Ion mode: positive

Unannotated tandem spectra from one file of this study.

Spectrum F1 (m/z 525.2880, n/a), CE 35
{"mz_array": [525.1962],
 "intensity_array": [999]}

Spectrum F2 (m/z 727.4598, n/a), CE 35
{"mz_array": [641.3115],
 "intensity_array": [999]}

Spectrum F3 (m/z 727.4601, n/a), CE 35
{"mz_array": [727.4323],
 "intensity_array": [999]}

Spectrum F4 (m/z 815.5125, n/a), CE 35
{"mz_array": [815.4642, 815.4691],
 "intensity_array": [999, 332]}

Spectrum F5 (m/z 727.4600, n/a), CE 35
{"mz_array": [727.4253],
 "intensity_array": [999]}

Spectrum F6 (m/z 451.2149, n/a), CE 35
{"mz_array": [393.1907],
 "intensity_array": [999]}

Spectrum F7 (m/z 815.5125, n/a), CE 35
{"mz_array": [814.8406, 815.4798, 815.4852],
 "intensity_array": [6, 999, 157]}

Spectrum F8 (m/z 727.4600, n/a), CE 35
{"mz_array": [727.3976, 727.4014],
 "intensity_array": [999, 165]}

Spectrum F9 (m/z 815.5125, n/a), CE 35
{"mz_array": [815.4683],
 "intensity_array": [999]}

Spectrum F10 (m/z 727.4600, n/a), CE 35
{"mz_array": [727.3777],
 "intensity_array": [999]}

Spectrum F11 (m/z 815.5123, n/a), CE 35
{"mz_array": [814.7511, 815.4704],
 "intensity_array": [10, 999]}

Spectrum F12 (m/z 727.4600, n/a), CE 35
{"mz_array": [727.4341],
 "intensity_array": [999]}

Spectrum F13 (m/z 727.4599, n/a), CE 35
{"mz_array": [641.2765, 641.2885],
 "intensity_array": [999, 968]}

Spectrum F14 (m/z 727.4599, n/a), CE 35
{"mz_array": [641.2637],
 "intensity_array": [999]}

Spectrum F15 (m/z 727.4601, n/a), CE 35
{"mz_array": [641.2654, 641.3147],
 "intensity_array": [999, 964]}

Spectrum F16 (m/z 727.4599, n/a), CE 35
{"mz_array": [727.3900],
 "intensity_array": [999]}

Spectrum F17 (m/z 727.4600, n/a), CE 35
{"mz_array": [727.4119],
 "intensity_array": [999]}

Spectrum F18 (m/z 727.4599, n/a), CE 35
{"mz_array": [727.4103],
 "intensity_array": [999]}

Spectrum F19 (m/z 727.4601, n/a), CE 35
{"mz_array": [727.4207],
 "intensity_array": [999]}

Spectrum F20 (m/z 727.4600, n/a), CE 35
{"mz_array": [727.4536],
 "intensity_array": [999]}

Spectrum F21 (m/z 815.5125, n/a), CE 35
{"mz_array": [815.4835],
 "intensity_array": [999]}

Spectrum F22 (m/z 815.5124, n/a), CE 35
{"mz_array": [815.4740, 815.4787],
 "intensity_array": [999, 255]}

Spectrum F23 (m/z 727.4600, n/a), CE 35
{"mz_array": [641.2898, 641.3372],
 "intensity_array": [999, 887]}

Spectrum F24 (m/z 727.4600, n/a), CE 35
{"mz_array": [727.4051],
 "intensity_array": [999]}

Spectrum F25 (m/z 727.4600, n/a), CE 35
{"mz_array": [641.3255],
 "intensity_array": [999]}

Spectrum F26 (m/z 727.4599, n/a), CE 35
{"mz_array": [463.2073, 641.3397],
 "intensity_array": [710, 999]}

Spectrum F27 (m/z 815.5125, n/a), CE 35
{"mz_array": [815.4712],
 "intensity_array": [999]}

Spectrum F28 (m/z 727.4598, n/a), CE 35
{"mz_array": [641.3026],
 "intensity_array": [999]}

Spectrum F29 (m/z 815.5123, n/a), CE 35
{"mz_array": [815.4239],
 "intensity_array": [999]}

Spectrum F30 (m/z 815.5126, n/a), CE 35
{"mz_array": [729.3684],
 "intensity_array": [999]}

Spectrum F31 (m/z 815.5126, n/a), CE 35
{"mz_array": [815.4719],
 "intensity_array": [999]}

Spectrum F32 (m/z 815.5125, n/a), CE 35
{"mz_array": [815.4512],
 "intensity_array": [999]}

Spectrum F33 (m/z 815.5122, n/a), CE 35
{"mz_array": [814.6050, 815.4429],
 "intensity_array": [5, 999]}

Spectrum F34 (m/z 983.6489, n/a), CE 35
{"mz_array": [982.7193, 983.6473],
 "intensity_array": [7, 999]}

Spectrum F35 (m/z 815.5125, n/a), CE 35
{"mz_array": [551.3270, 729.3572, 729.4404],
 "intensity_array": [226, 698, 999]}

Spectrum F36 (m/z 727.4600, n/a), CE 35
{"mz_array": [463.2518],
 "intensity_array": [999]}

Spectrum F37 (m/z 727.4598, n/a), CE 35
{"mz_array": [727.3847],
 "intensity_array": [999]}

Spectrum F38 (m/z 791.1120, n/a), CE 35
{"mz_array": [693.1783, 693.2371, 694.1047, 694.1824],
 "intensity_array": [999, 60, 108, 150]}

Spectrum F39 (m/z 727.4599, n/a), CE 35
{"mz_array": [641.2843],
 "intensity_array": [999]}

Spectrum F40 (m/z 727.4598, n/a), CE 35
{"mz_array": [641.3019],
 "intensity_array": [999]}

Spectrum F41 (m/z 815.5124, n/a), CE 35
{"mz_array": [815.4428],
 "intensity_array": [999]}

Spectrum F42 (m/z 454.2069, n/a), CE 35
{"mz_array": [278.2101, 279.0317],
 "intensity_array": [999, 77]}

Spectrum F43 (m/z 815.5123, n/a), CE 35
{"mz_array": [815.5059],
 "intensity_array": [999]}

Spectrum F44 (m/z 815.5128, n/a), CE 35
{"mz_array": [814.7748, 815.4552],
 "intensity_array": [5, 999]}

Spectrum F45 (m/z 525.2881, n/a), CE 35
{"mz_array": [467.1645, 467.2070],
 "intensity_array": [605, 999]}

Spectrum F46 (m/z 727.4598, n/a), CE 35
{"mz_array": [641.3165],
 "intensity_array": [999]}

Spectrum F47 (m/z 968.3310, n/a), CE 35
{"mz_array": [338.1141, 338.1349, 339.1171, 653.2482, 653.3023],
 "intensity_array": [648, 34, 38, 999, 58]}

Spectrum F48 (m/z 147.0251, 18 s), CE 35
{"mz_array": [129.0203],
 "intensity_array": [999]}

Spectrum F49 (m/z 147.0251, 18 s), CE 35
{"mz_array": [129.0329],
 "intensity_array": [999]}

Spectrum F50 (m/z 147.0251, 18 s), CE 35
{"mz_array": [129.0411],
 "intensity_array": [999]}

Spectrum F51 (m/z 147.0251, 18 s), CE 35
{"mz_array": [129.0506, 129.9069],
 "intensity_array": [999, 69]}
